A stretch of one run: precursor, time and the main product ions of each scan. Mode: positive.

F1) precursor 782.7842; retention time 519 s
++++ (over 50%): 782.7841
++ (4 to 15%): 117.0918 409.2668 497.3366 760.7701 779.2817 779.5286
+ (up to 4%): 87.0456 115.0746 175.1312 438.2863 479.3154 496.3344 525.3515 554.3700 555.3690 583.3979 583.8907 612.4130 612.9196 641.4442 641.9395 678.9551 737.4937 738.5131 772.0305 779.7902 780.0302

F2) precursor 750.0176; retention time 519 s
++++ (over 50%): 750.0156
+++ (15 to 50%): 735.0038 735.2526 735.5024 746.2620 746.5092 746.7631 747.0117
++ (4 to 15%): 108.0844 117.0906 157.1218 175.1321 186.1256 331.2103 380.2489 409.2639 438.2844 496.3292 547.3687 554.3655 583.3896 612.4123 641.4361 731.9971 735.7540 736.0116 747.2648 747.5094

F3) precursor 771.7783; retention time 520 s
++++ (over 50%): 771.7775
+ (up to 4%): 175.1329 233.1739 380.2478 388.2432 409.7736 438.2892 438.7880 460.3049 467.3087 525.3489 554.3735 583.3912 583.9094 641.4332 641.9344 679.4605 724.2528 724.7471 735.2504 735.5085 753.5087 757.5126 768.0217 768.2745 768.5281 768.7765 769.0219

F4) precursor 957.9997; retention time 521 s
++++ (over 50%): 958.0009
+ (up to 4%): 87.0441 99.0802 117.0907 157.1220 175.1334 186.1250 409.2683 438.2893 467.3100 467.8079 496.3251 496.8323 525.3513 525.8580 554.3762 554.8732 583.3902 612.4125 612.9175 641.4352 641.9354 670.4518 699.4769 699.9851 757.5191 786.5375 954.3431

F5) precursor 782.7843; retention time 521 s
++++ (over 50%): 782.7832
++ (4 to 15%): 467.3061 583.3914 699.9901 779.0267 779.5303 779.7804
+ (up to 4%): 87.0438 175.1300 273.1863 409.2674 409.7676 435.9513 438.2849 455.2975 493.6654 496.3321 496.8347 525.3525 554.3772 583.8922 612.4108 699.4731 760.7818 761.0090 761.2715 780.0269 780.3018

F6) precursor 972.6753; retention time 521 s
++++ (over 50%): 972.6748
++ (4 to 15%): 496.8350 525.3511 583.3902 605.4059 641.4341
+ (up to 4%): 99.0818 117.0911 157.1239 175.1322 244.1691 247.8279 409.2674 438.2912 467.3073 496.3299 554.3770 576.3911 576.8881 612.4116 634.4222 640.4271 641.9359 670.4475 699.4806 911.6332 969.6796 970.6699

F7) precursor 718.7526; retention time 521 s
++++ (over 50%): 186.1255 233.1747 377.2449 380.2470 389.2531 409.2696 415.9395 435.2878 438.2879 454.9699 467.3108 473.9806 493.3297 493.6604 496.3300 525.3523 554.3742 583.3937 612.4135
+++ (15 to 50%): 117.0917 175.1329 215.1468 351.2265 416.2769 474.3154 641.4325 641.9390 699.4739

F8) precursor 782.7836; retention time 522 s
++++ (over 50%): 782.7856
++ (4 to 15%): 117.0906 175.1330 438.2899 496.3245 518.3464 779.2791 779.5297 780.0291
+ (up to 4%): 157.1259 186.1262 273.1902 380.2477 409.2667 467.8070 525.3464 554.3757 612.4180 649.4324 670.4535 724.5042 760.5242 760.7673 761.0198 761.2737 779.0253 779.7786 780.2824

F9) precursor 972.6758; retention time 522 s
++++ (over 50%): 972.6754
++ (4 to 15%): 496.3267 612.4097
+ (up to 4%): 99.0798 117.0909 157.1234 186.1244 247.8315 306.2110 409.2609 438.2922 438.7922 447.2895 467.3085 467.8128 525.3478 525.8565 554.3745 583.3922 583.8910 605.9035 612.9203 692.4812 699.4816 729.0001 795.5516 911.6376 968.6589

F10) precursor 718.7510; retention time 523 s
++++ (over 50%): 380.2478 409.2698 438.2881 454.9673 467.3089 473.9821 525.3495
+++ (15 to 50%): 117.0921 313.2014 377.2451 409.7709 415.9401 435.2841 447.2948 467.8127 474.3160 493.3329 493.6629 496.3289 496.8288 512.6784 513.0115 554.3757 554.8704 583.3989 612.4185 670.4540 717.2380

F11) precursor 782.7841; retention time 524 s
++++ (over 50%): 782.7839
++ (4 to 15%): 157.1217 760.7729 761.0187 761.2758 779.2809 779.5350
+ (up to 4%): 175.1326 215.1448 377.2540 380.2445 409.2632 438.2845 447.2920 474.9726 496.3307 525.3506 554.3789 584.3887 641.4335 671.4560 728.5034 735.5009 758.5121 760.5140 779.7787 780.0215 780.2784

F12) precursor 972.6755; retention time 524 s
++++ (over 50%): 972.6744
++ (4 to 15%): 99.0819 175.1326 409.2660 438.2863 525.3525 576.3830 583.3910 670.4633
+ (up to 4%): 87.0449 117.0892 157.1225 186.1273 233.1783 351.2248 380.2417 467.8120 496.3314 526.3516 547.8692 554.3738 554.8726 582.3845 612.4198 634.4363 641.9424 699.4799 728.4991

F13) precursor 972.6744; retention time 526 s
++++ (over 50%): 972.6764
+ (up to 4%): 99.0790 115.0758 117.0888 157.1228 175.1326 233.1737 247.8310 273.1889 380.2453 467.3073 489.3277 496.3283 518.3389 525.3524 525.8533 547.3672 554.3635 583.9005 605.4038 612.9155 641.4260 663.9590 853.5791 854.5793 911.6205 958.3401 969.6779

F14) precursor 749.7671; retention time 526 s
++++ (over 50%): 749.7637
+++ (15 to 50%): 735.2557 746.2559 746.5099 746.7606 747.0110
++ (4 to 15%): 99.0816 115.0754 117.0909 175.1328 186.1239 244.1682 380.2426 389.2498 409.2632 438.2860 467.3064 489.3221 496.3320 709.3765 710.3898 711.3828 734.9969 735.5037 735.7617 736.0005 746.0123 747.2567

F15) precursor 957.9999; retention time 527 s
++++ (over 50%): 957.9985
+ (up to 4%): 99.0811 117.0918 380.2463 380.7451 409.2695 438.2851 438.7894 467.3053 468.3103 496.3289 496.8291 525.3516 525.8544 554.3715 555.3721 583.3881 583.9001 584.3969 612.4131 612.9180 641.4384 641.9401 670.9598 699.4873 699.9783 757.5187 938.6486

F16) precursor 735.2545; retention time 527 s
++++ (over 50%): 735.2534
+ (up to 4%): 175.1342 380.2459 409.2686 438.2875 454.9750 467.3060 467.8143 487.3268 493.3300 496.3297 496.8361 525.3549 525.8542 554.3734 554.8704 583.3894 583.8926 612.4106 641.4380 670.4485 699.4780 699.9761 728.9956 731.7498 732.0029 732.2473 732.7480

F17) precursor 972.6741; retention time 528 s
++++ (over 50%): 972.6750
++ (4 to 15%): 99.0806 117.0925 175.1330 467.3040 525.3466 554.8722 583.3999
+ (up to 4%): 186.1241 409.2631 438.2910 438.7880 489.3199 496.3307 518.3505 554.3682 583.8893 612.9251 641.4368 641.9375 663.4473 698.4747 699.4717 699.9758 795.5363 911.6176 969.6605 970.6810

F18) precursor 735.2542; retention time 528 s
++++ (over 50%): 735.2551
+ (up to 4%): 117.0923 389.2498 409.2669 435.2851 447.2904 467.3091 496.3311 496.8326 518.3439 525.3508 525.8483 526.3521 547.3633 554.8661 576.3848 583.3923 584.3978 612.4144 612.9103 641.4346 670.9683 724.4928 731.7509 732.0018 732.2532 732.4959 733.6915

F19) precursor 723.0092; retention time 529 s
++++ (over 50%): 685.4341 720.7458 720.9941
+++ (15 to 50%): 186.1246 380.2480 396.9276 409.2686 438.2917 438.7916 447.2910 454.9684 467.3093 473.9861 493.3287 496.3287 496.8360 525.3523 554.3729 554.8755 583.3944 583.8944 612.4166 641.4332 670.4526 699.4767 720.4944 721.2468 721.4951

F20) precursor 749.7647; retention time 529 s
++++ (over 50%): 749.7638
+++ (15 to 50%): 735.5072 746.2566 746.5112 746.7587 747.0153
++ (4 to 15%): 108.0872 117.0911 157.1249 166.1294 186.1250 206.1407 438.2825 467.3137 474.3172 525.3508 554.3782 612.4082 612.9131 670.9575 709.3687 710.3761 735.0029 735.2571 735.7544 746.0089 747.2522 747.5054

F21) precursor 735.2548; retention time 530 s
++++ (over 50%): 735.2542
+ (up to 4%): 117.0909 157.1227 233.1746 402.2635 409.2686 435.2830 438.2856 447.2920 454.9710 460.2991 467.3088 473.9780 496.3283 496.8352 525.3514 554.3702 583.3904 612.4090 612.9158 641.4310 641.9329 728.5007 731.7492 732.0042 732.2514 732.5094 733.6842

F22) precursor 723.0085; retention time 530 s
++++ (over 50%): 720.7456 720.9943
+++ (15 to 50%): 380.2475 389.2511 409.2682 415.9391 438.2873 447.2861 467.3059 467.8098 496.3329 496.8345 525.3536 525.8550 554.3721 554.8765 583.3923 612.4139 612.9178 641.4350 641.9385 670.4551 670.9588 685.4380 699.4739 720.4926 721.2459 721.4956

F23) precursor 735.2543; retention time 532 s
++++ (over 50%): 735.2540
+ (up to 4%): 115.0753 175.1333 186.1249 380.2452 402.2620 409.2665 435.2830 438.2893 467.3052 474.3160 496.3332 496.8333 525.3536 525.8550 554.3723 554.8745 583.3950 612.4167 612.9166 641.9364 679.4687 699.4750 731.4984 731.7522 731.9977 732.2529 732.7444

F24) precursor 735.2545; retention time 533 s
++++ (over 50%): 735.2540
++ (4 to 15%): 732.0020
+ (up to 4%): 373.2377 389.2491 409.2708 409.7638 435.2908 438.2875 460.3020 467.3086 467.8119 496.3379 496.8322 525.8552 547.3643 554.3727 583.3911 612.9213 621.4131 641.4307 641.9462 670.4581 723.4888 724.2489 728.5010 731.7489 732.2520 732.4989

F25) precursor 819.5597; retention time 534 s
++++ (over 50%): 819.5583
++ (4 to 15%): 816.0529
+ (up to 4%): 99.0808 157.1217 409.2708 431.2837 438.2945 467.3073 496.3284 525.3545 554.3811 583.3900 613.4186 670.4625 724.2468 760.5288 761.0333 783.0295 797.3156 797.7915 808.2975 808.5517 815.7910 816.2983 816.5549 816.7992 817.5630 817.8937

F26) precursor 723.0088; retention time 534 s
++++ (over 50%): 720.4899 720.7422 720.9968 721.2421
+++ (15 to 50%): 380.2458 409.2668 435.2882 438.2879 467.3104 467.8094 473.9810 493.3271 496.3298 525.3525 525.8536 554.3737 554.8759 583.3920 583.8922 612.4120 612.9156 641.4376 641.9340 670.4570 685.4338 699.4764 721.4921
++ (4 to 15%): 117.0917

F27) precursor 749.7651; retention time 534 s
++++ (over 50%): 749.7649
+++ (15 to 50%): 735.2542 735.5022 746.2598 746.5114 746.7638
++ (4 to 15%): 117.0916 157.1208 233.1737 409.2653 431.2751 467.3042 554.3676 735.0038 735.7539 747.0044 747.2643 747.5040
+ (up to 4%): 175.1355 186.1246 215.1454 380.2477 438.2894 447.2910 460.2988 525.8599 641.4377 736.0072

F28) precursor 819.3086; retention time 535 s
++++ (over 50%): 819.3087
+ (up to 4%): 157.1238 175.1334 186.1244 402.2611 438.2846 454.9747 467.3079 489.3248 583.3984 641.4398 641.9340 670.4602 699.4829 729.4920 760.7698 771.7845 772.0291 782.7776 797.0452 797.5439 815.5547 815.8077 816.0536 816.3051 816.5576 816.7999 817.0490

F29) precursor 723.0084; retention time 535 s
++++ (over 50%): 720.4918 720.7444 720.9944
+++ (15 to 50%): 175.1331 186.1236 380.2471 409.2682 415.9389 416.2711 435.2878 438.2884 438.7882 454.9711 467.3062 467.8155 496.3281 525.3542 554.3728 554.8716 583.3945 612.4152 612.9160 641.4335 641.9352 670.9584 685.4320 721.2409 721.4903

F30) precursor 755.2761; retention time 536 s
++++ (over 50%): 503.3321 583.3945 735.2526 735.5042 753.5132 753.7620
+++ (15 to 50%): 117.0924 175.1325 380.2465 395.2539 402.2589 409.2632 425.9409 435.2853 438.2892 445.2888 453.2919 474.3148 483.9807 484.3175 489.3222 496.3282 525.3529 525.8541 723.9969 735.0053 735.7535 753.0194

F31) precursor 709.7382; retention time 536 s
++++ (over 50%): 709.7381
++ (4 to 15%): 115.0736 117.0911 137.1069 186.1247 195.1494 215.1479 233.1740 371.2381 380.2475 380.7496 400.2635 409.2666 429.2820 438.2958 496.3362 496.8313 554.3727 554.8762 583.3943 583.8945 612.4185 621.4153 679.4634 699.9757 706.2330 706.4845 707.4819

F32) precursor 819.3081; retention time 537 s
++++ (over 50%): 819.3066
++ (4 to 15%): 815.8032 816.0504
+ (up to 4%): 117.0911 157.1234 175.1344 186.1241 233.1757 313.1977 409.2624 431.2837 438.2822 467.3090 513.0121 547.3668 554.3705 583.8976 612.9092 641.4261 670.4494 771.7812 772.2853 783.0357 797.5414 815.5594 816.3088 816.5507 816.8034

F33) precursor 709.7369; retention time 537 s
++++ (over 50%): 709.7370
++ (4 to 15%): 99.0815 108.0864 115.0770 117.0910 157.1220 175.1335 185.1188 186.1256 215.1508 233.1749 380.7490 438.2868 467.3073 467.8131 487.3235 496.3332 525.3475 554.3746 563.3796 583.3932 583.8909 612.4172 679.4677 699.4711 706.4811 706.7352 707.0679

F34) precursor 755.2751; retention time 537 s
++++ (over 50%): 117.0919 409.2693 503.3293 735.2535 735.5032 753.5086 753.7618
+++ (15 to 50%): 99.0807 175.1341 215.1471 380.2480 395.2485 424.2755 426.2751 438.7924 445.2859 447.2891 453.2887 473.9826 483.9868 496.3280 525.3503 554.3724 612.4166 670.4589 724.2454 735.0052 735.7577

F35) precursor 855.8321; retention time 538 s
++++ (over 50%): 855.8355
+++ (15 to 50%): 852.5792
++ (4 to 15%): 117.0907 157.1243 175.1332 380.2441 387.2398 389.2511 446.2893 467.3088 554.3686 562.3653 583.3917 724.2383 797.5253 808.2961 809.5468 819.0597 819.3025 841.3129 841.5656 852.0856 852.3365 852.8262 853.0840 853.5759
+ (up to 4%): 409.2709 415.9337

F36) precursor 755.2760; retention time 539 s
++++ (over 50%): 380.2444 425.9461 435.2868 438.2875 445.2893 735.2545 735.5053 735.7612 753.5150 753.7635
+++ (15 to 50%): 157.1223 186.1239 424.2726 431.2781 453.2974 464.9702 483.9864 493.3315 493.6620 496.3342 503.3369 525.3505 569.3795 641.4407 724.2463 734.9977 736.0121 753.2695

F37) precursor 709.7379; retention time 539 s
++++ (over 50%): 709.7346
++ (4 to 15%): 108.0864 117.0908 157.1214 175.1342 233.1731 351.2252 409.2678 438.2891 438.7953 447.2959 467.3076 496.3307 496.8343 525.3532 554.3691 583.3992 641.4312 706.2335 706.4821 706.6725 706.7402 706.8794
+ (up to 4%): 291.2165 371.2454 409.7691 487.3356 612.9163

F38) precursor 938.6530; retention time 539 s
++++ (over 50%): 938.6537
++ (4 to 15%): 115.0775 117.0892 157.1240 159.1404 380.2446 438.2887 467.3068 554.3674 583.3962 583.9150 612.4155 880.2727
+ (up to 4%): 108.0854 175.1366 447.2882 505.3361 525.3496 679.4632 724.7359 795.5332 911.6318

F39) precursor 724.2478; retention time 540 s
++++ (over 50%): 724.2482
+ (up to 4%): 117.0919 380.2484 409.2658 409.7711 438.2900 447.2926 467.3099 467.8108 473.9852 474.3160 496.3315 525.3498 525.8582 554.3710 554.8750 583.3935 583.8966 612.4144 670.4603 670.9600 685.4366 699.4743 709.7379 720.7448 720.9985 721.2454 721.4927

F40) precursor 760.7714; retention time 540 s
++++ (over 50%): 760.7715
+ (up to 4%): 108.0862 115.0752 117.0908 175.1337 438.2911 445.2874 467.3082 496.3326 525.3507 554.3743 583.3896 583.8928 612.4148 627.4241 656.4414 723.9966 724.2455 724.5005 724.7502 746.2609 746.5170 757.0134 757.2680 757.5222 757.7681 758.0164 758.5259

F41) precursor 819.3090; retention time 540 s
++++ (over 50%): 819.3091
++ (4 to 15%): 815.8051
+ (up to 4%): 99.0819 117.0923 157.1218 175.1333 467.3078 487.3213 525.3506 583.3929 641.4286 641.9392 670.4570 771.5270 771.7802 772.0349 797.2982 797.5457 797.8020 801.2904 804.5479 808.0483 808.3006 815.5518 816.0559 816.3103 816.5594 817.0546

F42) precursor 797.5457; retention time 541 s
++++ (over 50%): 797.5461
++ (4 to 15%): 760.7748 761.0200 782.5320 782.7858 793.7968 794.0387 794.2914 794.5427 794.7928
+ (up to 4%): 99.0811 117.0908 157.1208 175.1341 455.2994 483.9890 525.3442 540.3608 612.4112 670.9626 757.2713 760.5250 761.5207 783.0343 783.2920 783.5294 795.0386 795.5487

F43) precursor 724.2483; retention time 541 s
++++ (over 50%): 724.2479
+ (up to 4%): 380.2469 409.2677 409.7717 416.2745 435.2877 438.2883 438.7892 467.3120 467.8132 496.3289 496.8349 525.3516 525.8552 554.3677 583.3950 583.8968 612.4161 612.9166 641.4357 641.9355 670.4600 685.4377 709.7381 720.7455 720.9965 721.2488 721.4957

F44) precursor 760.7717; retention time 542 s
++++ (over 50%): 760.7715
++ (4 to 15%): 757.5186 757.7678
+ (up to 4%): 117.0925 371.2432 415.9415 435.2861 445.2900 496.3300 522.6791 525.3488 554.3730 583.3949 634.4342 656.4415 656.9435 670.4570 724.0037 724.2451 724.5018 724.7442 737.5029 746.2579 746.5193 757.0140 757.2674 758.0172 758.2699

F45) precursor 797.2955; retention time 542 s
++++ (over 50%): 797.2953
++ (4 to 15%): 760.7756 783.0389 793.5417 793.7943 794.0414 794.2914 794.5388
+ (up to 4%): 117.0908 175.1336 186.1251 233.1743 447.2963 459.9677 465.2980 467.3080 503.3293 613.4080 670.4590 760.5225 761.0244 761.2787 772.2759 782.5301 782.7879 783.2844 794.7956 795.0455

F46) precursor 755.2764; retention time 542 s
++++ (over 50%): 445.2870 503.3347 735.2592 735.5041 753.5115 753.7618
+++ (15 to 50%): 233.1754 395.2513 406.9265 409.2668 415.9402 425.9415 435.2846 438.2841 438.7883 454.9693 473.9831 482.3157 483.9858 493.3332 522.6793 525.3533 583.3928 724.2515 724.4976 735.0049 735.7538 736.0014

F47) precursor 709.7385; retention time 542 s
++++ (over 50%): 709.7383
++ (4 to 15%): 81.0317 108.0853 115.0766 117.0913 137.1053 166.1287 175.1340 186.1228 215.1466 233.1764 351.2310 438.7910 447.2944 467.3040 525.3494 525.8526 554.3776 583.3975 612.4174 670.9569 695.2300 706.2341 706.4809 706.7357 706.9890 707.2726 707.4881

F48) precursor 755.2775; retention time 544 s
++++ (over 50%): 735.2526 735.7575 753.5128 753.7641
+++ (15 to 50%): 117.0921 175.1337 233.1755 380.2458 387.2500 395.2522 409.2680 415.9396 425.9432 435.2895 438.2881 445.2878 467.3094 473.9817 483.9889 503.3316 525.3556 554.3757 583.3926 723.9960 724.2502 735.0038 735.5059 753.2657

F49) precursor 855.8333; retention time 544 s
++++ (over 50%): 855.8334
+++ (15 to 50%): 852.3271
++ (4 to 15%): 99.0799 117.0939 467.3033 554.3767 557.3843 670.4563 670.9588 808.5505 819.0579 819.5507 819.8207 841.3184 852.0820 852.5814 852.8224 853.0799 853.3250 853.5914
+ (up to 4%): 87.0444 186.1240 215.1449 480.3182 707.4826 744.5043 798.0591 808.0446

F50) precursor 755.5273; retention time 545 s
++++ (over 50%): 117.0918 445.2893 483.9852 554.3720 724.2550 724.4946 735.2546 735.5022 753.5132 753.7660 754.0153
+++ (15 to 50%): 99.0820 175.1314 186.1232 233.1779 244.1662 424.2715 435.2878 453.2914 467.3109 474.3155 503.3323 503.6668 525.3557 547.3631 723.9966 735.0073 753.2646

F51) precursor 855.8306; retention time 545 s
++++ (over 50%): 855.8322
+++ (15 to 50%): 819.5646 852.5818
++ (4 to 15%): 99.0835 117.0911 175.1348 409.2733 503.6742 583.3852 641.9442 692.4711 808.5567 815.8091 816.0569 819.0549 819.3030 820.0517 838.0656 841.3282 841.5778 844.8305 845.0793 852.0754 852.3299 852.8195 853.0820 853.3356 853.8333

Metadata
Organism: Escherichia coli
Instrument: impact HD
Study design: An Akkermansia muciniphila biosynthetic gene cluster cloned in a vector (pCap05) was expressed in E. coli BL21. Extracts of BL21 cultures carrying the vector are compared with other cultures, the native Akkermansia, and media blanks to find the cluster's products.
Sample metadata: extract: methanol-water (4:1)
Title: Akkermansia muciniphila BGC cloned vector
